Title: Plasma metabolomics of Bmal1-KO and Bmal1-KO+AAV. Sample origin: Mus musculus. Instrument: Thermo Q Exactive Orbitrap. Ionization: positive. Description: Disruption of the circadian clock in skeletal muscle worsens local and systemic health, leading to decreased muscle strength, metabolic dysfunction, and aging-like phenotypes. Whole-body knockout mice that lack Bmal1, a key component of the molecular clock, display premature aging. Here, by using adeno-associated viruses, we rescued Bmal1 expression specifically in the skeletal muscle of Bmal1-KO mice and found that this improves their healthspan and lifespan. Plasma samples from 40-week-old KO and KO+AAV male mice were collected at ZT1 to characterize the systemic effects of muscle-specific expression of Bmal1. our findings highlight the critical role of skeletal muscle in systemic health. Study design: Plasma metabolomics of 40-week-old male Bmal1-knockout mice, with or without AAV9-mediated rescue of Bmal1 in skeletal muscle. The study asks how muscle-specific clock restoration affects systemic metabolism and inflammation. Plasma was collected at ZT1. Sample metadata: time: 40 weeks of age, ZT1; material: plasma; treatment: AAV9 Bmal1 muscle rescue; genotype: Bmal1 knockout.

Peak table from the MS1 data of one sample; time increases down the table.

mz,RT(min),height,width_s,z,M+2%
135.080,2.57,1.2e5,85,-,-
113.071,2.58,4.0e5,4,-,-
91.113,2.58,2.3e5,1,-,-
144.956,2.58,1.5e5,9,-,-
225.026,2.59,3.6e5,4,-,-
122.019,2.59,1.3e5,6,-,-
328.227,2.59,1.4e5,2,-,-
140.151,2.60,3.7e5,3,-,-
299.193,2.60,2.0e5,1,-,-
143.161,2.60,1.7e5,3,-,-
164.146,2.60,5.3e5,3,-,-
95.153,2.60,5.1e5,3,-,-
123.117,2.60,1.8e5,286,-,-
318.165,2.60,9.5e5,2,1,-
182.115,2.60,5.1e5,4,-,-
439.079,2.60,1.4e5,2,-,-
156.041,2.61,7.2e5,8,-,-
111.117,2.61,2.2e5,316,-,-
117.091,2.61,2.1e5,270,-,-
231.034,2.61,1.4e5,5,-,-
89.060,2.61,2.4e5,141,-,-
113.096,2.61,1.5e5,19,-,-
81.070,2.61,1.5e5,17,-,-
161.136,2.62,1.3e5,4,-,-
139.127,2.62,1.2e5,2,-,-
155.087,2.62,7.5e5,4,-,-
87.044,2.63,8.2e5,38,-,-
75.031,2.63,3.3e5,2,-,-
263.195,2.63,3.0e5,4,-,-
160.104,2.63,3.8e5,5,-,-
127.112,2.63,2.8e5,318,-,-
203.139,2.63,2.5e5,6,-,-
115.112,2.63,2.0e5,303,-,-
90.110,2.63,1.4e5,4,-,-
203.052,2.63,1.8e5,6,-,-
135.109,2.63,1.6e5,4,-,-
81.521,2.63,1.3e5,1,-,-
137.118,2.64,8.7e5,5,-,-
140.126,2.64,1.8e5,3,-,-
72.081,2.64,1.3e5,3,-,-
285.178,2.64,3.5e5,3,-,-
139.003,2.64,1.7e5,3,-,-
170.058,2.64,2.7e5,4,-,-
73.029,2.64,2.0e5,6,-,-
432.236,2.64,1.9e5,2,-,-
129.020,2.64,1.3e5,1,-,-
101.096,2.64,1.2e5,1,-,-
87.094,2.65,3.2e5,5,-,-
127.039,2.65,2.1e5,8,-,-
159.138,2.65,1.8e5,207,-,-
220.181,2.65,1.5e5,3,-,-
207.174,2.65,1.2e5,2,-,-
109.101,2.65,2.4e5,320,-,-
216.054,2.65,1.5e5,5,-,-
176.065,2.65,6.0e5,5,-,-
70.013,2.66,2.2e5,10,-,-
137.132,2.66,1.9e5,91,-,-
71.050,2.66,1.4e5,3,-,-
149.024,2.66,1.5e5,2,-,-
86.119,2.66,1.4e5,2,-,-
127.075,2.68,1.5e5,31,-,-
213.037,2.68,2.2e5,4,-,-
191.055,2.68,2.6e5,4,-,-
173.044,2.69,1.5e5,3,-,-
106.992,2.70,1.8e5,184,-,-
257.146,2.70,3.7e5,11,-,-
132.144,2.72,2.6e5,2,-,-
166.072,2.77,7.7e5,4,1,-
110.060,2.78,6.9e5,4,1,-
190.016,2.78,8.7e5,4,1,-
211.998,2.78,1.2e5,4,-,-
132.042,2.78,1.2e5,4,-,-
288.154,2.79,2.9e5,6,1,-
187.071,2.83,7.2e5,4,1,-
209.053,2.83,2.6e5,4,1,-
184.985,2.87,2.8e5,213,-,-
276.143,2.87,2.2e5,5,1,-
144.102,2.88,3.8e5,6,1,-
162.967,2.89,1.5e5,184,-,-
143.118,2.97,8.2e5,6,1,-
126.091,2.97,2.8e5,6,1,-
246.080,3.01,5.1e5,4,-,-
283.032,3.01,3.7e5,4,1,7
269.063,3.01,1.3e5,4,-,-
533.109,3.01,1.2e5,4,1,-
221.095,3.01,2.7e5,5,1,-
114.032,3.01,1.4e5,4,-,-
264.049,3.02,3.3e5,4,2,-
511.127,3.02,2.8e5,4,1,-
224.100,3.02,1.3e5,4,-,-
171.534,3.02,8.7e5,5,1,2
133.049,3.02,8.1e5,5,1,-
343.992,3.02,1.9e5,5,-,-
345.000,3.02,1.7e5,5,-,-
329.028,3.02,1.5e5,6,-,-
280.089,3.04,1.8e5,3,1,-
258.108,3.05,1.4e5,4,-,-
322.106,3.08,1.5e5,5,-,-
162.058,3.10,1.1e6,5,-,-
309.057,3.11,2.6e5,5,-,-
304.102,3.11,1.7e5,5,1,-
159.028,3.13,1.2e5,5,-,-
288.154,3.16,5.8e5,5,1,-
276.143,3.16,3.2e5,6,1,-
146.117,3.17,1.2e5,6,-,-
191.102,3.18,1.4e5,5,-,-
286.139,3.18,1.4e5,6,1,-
140.034,3.18,7.9e5,5,1,-
202.118,3.18,2.2e5,16,1,-
127.039,3.19,2.9e5,7,-,-
185.042,3.19,2.7e5,5,1,-
129.066,3.20,3.8e5,4,1,-
151.039,3.22,1.4e5,3,-,-
128.019,3.23,9.5e5,204,-,-
88.024,3.26,1.0e6,49,-,-
240.108,3.28,4.4e5,5,1,-
145.049,3.28,2.4e5,11,1,-
83.022,3.32,2.4e5,28,-,-
162.058,3.32,1.7e5,5,-,-
225.086,3.36,1.2e5,4,-,-
153.052,3.42,1.7e5,9,-,-
181.035,3.44,2.7e5,5,1,-
238.093,3.47,1.4e5,5,-,-
159.969,3.47,1.1e6,192,1,-
148.039,3.47,2.0e5,10,-,-
167.070,3.49,2.1e5,5,-,-
127.050,3.50,2.4e5,4,-,-
156.042,3.50,7.8e5,20,1,8
257.146,3.50,3.2e5,3,-,-
200.972,3.50,1.8e5,185,-,-
344.133,3.51,2.3e5,6,1,-
79.018,3.53,9.9e5,54,-,-
110.009,3.53,5.1e5,86,1,-
70.013,3.53,2.0e5,2,-,-
144.956,3.53,1.7e5,84,-,-
169.122,3.54,1.4e5,216,-,-
120.052,3.54,2.2e5,5,-,-
137.060,3.55,1.9e5,10,-,-
125.069,3.55,1.3e5,5,-,-
129.064,3.55,2.3e5,5,-,-
385.135,3.55,2.3e5,4,1,-
210.082,3.56,7.4e5,4,-,-
121.065,3.56,5.0e5,8,1,-
91.054,3.56,4.6e5,11,-,-
143.959,3.56,2.8e5,188,-,-
196.057,3.56,2.6e5,3,-,-
226.044,3.56,2.2e5,6,-,-
235.168,3.56,1.5e5,219,-,-
118.065,3.56,1.3e5,4,-,-
223.063,3.56,1.3e5,191,-,-
139.039,3.56,1.2e5,216,-,-
207.174,3.56,1.2e5,123,-,-
163.111,3.56,3.0e5,194,-,-
187.097,3.56,2.6e5,5,-,-
266.033,3.56,1.6e5,6,-,-
109.065,3.56,1.4e5,93,-,-
77.039,3.56,1.8e5,5,-,-
226.056,3.56,1.3e5,4,-,-
79.018,3.57,1.1e6,169,-,-
107.049,3.57,9.6e5,209,1,-
199.169,3.57,1.8e5,221,-,-
186.980,3.57,1.2e5,205,-,-
363.153,3.57,4.7e5,4,-,-
70.013,3.57,2.8e5,4,-,-
86.993,3.57,1.2e5,179,-,-
129.055,3.58,2.2e5,2,-,-
371.100,3.58,3.3e5,305,-,-
171.149,3.59,3.6e5,11,-,-
149.023,3.59,1.9e5,221,-,-
186.112,3.60,1.4e5,5,-,-
129.054,3.61,1.8e5,6,-,-
169.047,3.61,1.2e5,6,-,-
160.107,3.61,2.3e5,6,-,-
257.146,3.63,3.1e5,5,1,-
97.008,3.64,1.9e5,130,-,-
161.969,3.67,2.3e5,190,-,-
130.017,3.68,1.5e5,191,-,-
160.096,3.70,2.0e5,5,-,-
255.097,3.70,1.6e5,5,1,-
131.070,3.76,1.6e5,7,-,-
113.023,3.79,1.7e5,73,-,-
176.971,3.80,4.2e5,214,-,-
282.119,3.84,8.0e5,6,1,-
267.097,3.85,2.3e5,6,1,-
204.134,3.99,4.4e5,6,1,-
221.091,4.02,1.9e5,5,-,-
129.055,4.03,7.5e5,5,1,-
169.047,4.03,2.8e5,9,-,-
144.065,4.06,3.8e5,7,-,-
357.139,4.15,2.0e5,7,1,-
204.134,4.19,7.3e5,6,1,-
83.022,4.31,2.5e5,71,-,-
141.052,4.34,4.4e5,6,1,-
262.037,4.37,1.6e5,6,1,-
126.066,4.38,2.0e5,6,-,-
143.996,4.47,3.1e5,206,-,-
88.024,4.51,1.1e6,162,-,-
128.070,4.55,1.7e5,7,-,-
76.040,4.56,5.4e5,7,1,-
173.078,4.59,8.2e5,6,1,-
